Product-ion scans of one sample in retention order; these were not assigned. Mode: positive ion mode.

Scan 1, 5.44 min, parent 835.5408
strong (>30%): 301.173 579.358
medium (5-30%): 302.175 580.362 581.365
weak (<5%): 295.155 551.357 577.346

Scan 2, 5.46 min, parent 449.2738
strong (>30%): 111.048 156.075 171.059 195.143 198.051 243.126 263.137 281.138 301.171 307.207 310.056 337.154 341.327 363.129 365.092 418.276 433.208 447.248

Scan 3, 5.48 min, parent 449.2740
strong (>30%): 111.039 118.088 142.062 186.081 295.157 301.173 305.684 319.193 337.160 375.224 377.199 379.118 386.012 419.173 429.310 446.393 447.272 447.390

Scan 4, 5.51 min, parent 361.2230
strong (>30%): 105.066 109.066 122.091 124.051 149.132 179.140 180.110 195.168 211.027 217.079 217.140 222.157 235.116 240.136 269.157 301.142 343.240 359.219

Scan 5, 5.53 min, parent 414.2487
strong (>30%): 199.096 240.098 342.242 396.249 412.218
medium (5-30%): 117.069 133.976 179.143 187.022 193.152 200.105 201.080 216.100 228.096 363.110 373.165 397.251 411.251

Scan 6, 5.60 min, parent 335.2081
strong (>30%): 135.075 206.126
medium (5-30%): 105.001 112.111 121.890 169.128 177.133 190.151 207.129 219.139 221.121 238.112 279.196 289.144 295.223 296.171 317.204 333.195

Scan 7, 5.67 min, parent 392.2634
strong (>30%): 154.077 158.960 162.919 185.935 229.142 235.131 253.201 280.195 280.218 281.192 317.204 322.988 329.116 341.265 350.150 351.186 367.164 377.190

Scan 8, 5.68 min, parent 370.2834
strong (>30%): 338.267 339.275
medium (5-30%): 119.109 123.115 132.101 133.104 140.116 207.171 212.830 235.128 288.096 292.265 292.307 320.297 321.259 333.213 335.228 368.228

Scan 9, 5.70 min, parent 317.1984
strong (>30%): 315.223
medium (5-30%): 109.095 137.096 145.107 159.108 175.153 176.874 184.091 189.162 225.188 275.960 277.135 279.183 283.171 286.197 314.344 315.104 315.156

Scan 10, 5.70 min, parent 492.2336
strong (>30%): 123.087 161.133 193.064 203.109 223.233 251.100 302.038 312.966 333.169 334.173 385.156 392.113 403.171 411.115 412.945 447.162 448.976 449.170

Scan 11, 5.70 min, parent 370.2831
strong (>30%): 292.259 338.267
medium (5-30%): 91.052 119.083 121.101 132.101 133.102 151.115 160.112 218.971 232.132 239.775 244.150 281.161 299.222 310.934 320.147 339.269

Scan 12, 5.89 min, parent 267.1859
strong (>30%): 179.141
medium (5-30%): 95.050 124.051 137.059 140.088 180.145 193.155 194.162 221.150 267.189
weak (<5%): 96.094 146.998 163.146 173.149 178.881 181.146 223.159 258.093

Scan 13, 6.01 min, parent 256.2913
strong (>30%): 111.115 119.087 134.948 148.120 166.164 171.119 173.945 181.065 189.162 193.141 194.988 195.035 207.174 209.164 213.074 219.148 221.147 224.239

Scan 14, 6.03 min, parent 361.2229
strong (>30%): 170.945 175.107 190.096 196.093 231.102 247.131 254.273 295.012 299.190 312.849 315.212 321.912 343.150 343.190 343.240 344.172 359.174 359.215

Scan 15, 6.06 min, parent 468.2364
strong (>30%): 177.054 215.029 436.222 438.219
medium (5-30%): 109.064 133.105 161.138 176.065 194.083 200.022 213.033 214.035 230.054 232.054 303.076 353.068 437.223 466.238

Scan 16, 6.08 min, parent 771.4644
strong (>30%): 149.059 226.948 231.129 239.143 247.201 293.158 343.220 354.240 361.227 363.948 431.292 508.919 547.829 617.818 641.516 714.132 741.050 767.513

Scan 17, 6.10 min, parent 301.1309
strong (>30%): 110.066 130.075 137.018 159.083 166.082 172.097 173.127 185.096 185.129 189.099 201.170 223.144 239.146 245.076 258.272 263.112 268.257 269.262

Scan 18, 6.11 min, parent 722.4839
strong (>30%): 89.057 133.084 147.089 214.115 247.134 248.209 271.130 274.219 291.237 300.980 356.269 361.212 361.246 367.271 490.777 529.366 665.265 705.467

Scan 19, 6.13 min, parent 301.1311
strong (>30%): 109.097 117.069 121.987 125.019 149.088 155.094 181.097 185.135 214.080 220.943 227.173 228.110 245.080 253.150 265.198 268.262 282.247 299.300

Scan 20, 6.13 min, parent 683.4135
strong (>30%): 134.999 155.067 174.040 243.121 245.158 254.244 259.979 292.233 323.217 330.203 358.893 386.227 403.262 430.185 463.763 518.242 598.236 680.496

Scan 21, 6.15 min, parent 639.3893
strong (>30%): 171.056 198.800 279.156 301.142 324.184 328.163 361.237 375.263 419.229 430.160 443.673 493.099 516.206 541.729 553.326 554.305 561.309 623.357

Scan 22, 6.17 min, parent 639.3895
strong (>30%): 128.076 142.066 177.123 203.086 259.130 269.112 301.171 344.667 350.251 375.194 475.770 554.266 560.282 573.285 580.225 635.448 637.068 637.351

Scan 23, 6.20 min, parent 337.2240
strong (>30%): 149.090 263.162 319.223
medium (5-30%): 110.851 121.059 135.054 148.088 193.127 194.126 205.083 209.111 225.158 248.203 253.078 308.254 328.683 335.222 335.269

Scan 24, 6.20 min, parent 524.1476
strong (>30%): 134.062 152.006 154.070 175.994 184.072 189.167 207.916 237.101 245.009 250.145 275.110 276.211 289.114 327.176 333.103 369.100 481.330 521.365

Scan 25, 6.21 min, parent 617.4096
strong (>30%): 109.062 189.169 207.165 236.088 260.172 265.162 279.156 291.186 291.235 301.131 301.168 301.329 307.145 308.188 333.169 479.219 494.316 575.350

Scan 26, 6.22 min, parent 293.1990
strong (>30%): 96.051 131.085 143.990 149.021 158.118 160.130 161.100 169.110 181.001 235.168 251.090 255.054 271.058 274.180 275.196 291.114 291.195 291.239

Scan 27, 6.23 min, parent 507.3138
strong (>30%): 127.035 133.105 155.064 171.065 191.042 200.101 213.065 235.122 251.027 375.178 383.151 396.163 420.294 449.254 459.219 487.199 498.346 505.342

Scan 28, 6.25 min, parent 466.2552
strong (>30%): 213.032 436.225 463.303 464.309
medium (5-30%): 140.145 141.124 197.109 199.098 235.113 243.168 306.171 331.145 358.237 360.656 366.204 395.304 430.227 463.768

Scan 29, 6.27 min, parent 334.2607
strong (>30%): 235.129
medium (5-30%): 109.096 128.890 133.063 133.967 147.019 163.110 185.099 236.026 239.091 247.216 263.276 277.250 293.202 319.220 327.179 329.184 332.333

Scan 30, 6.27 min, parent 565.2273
strong (>30%): 463.211 521.211 522.227 524.582 547.228 550.216 551.222
medium (5-30%): 111.081 207.185 257.118 307.193 464.217 493.239 493.285 506.242 519.294 538.252 539.263

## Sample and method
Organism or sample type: Cyanobacteria
MS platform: maXis
Preparation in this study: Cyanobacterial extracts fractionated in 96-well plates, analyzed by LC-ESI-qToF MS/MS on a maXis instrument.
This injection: method: LC-ESI-qToF MS/MS, maXis
Title: Cyanobacteria
Repository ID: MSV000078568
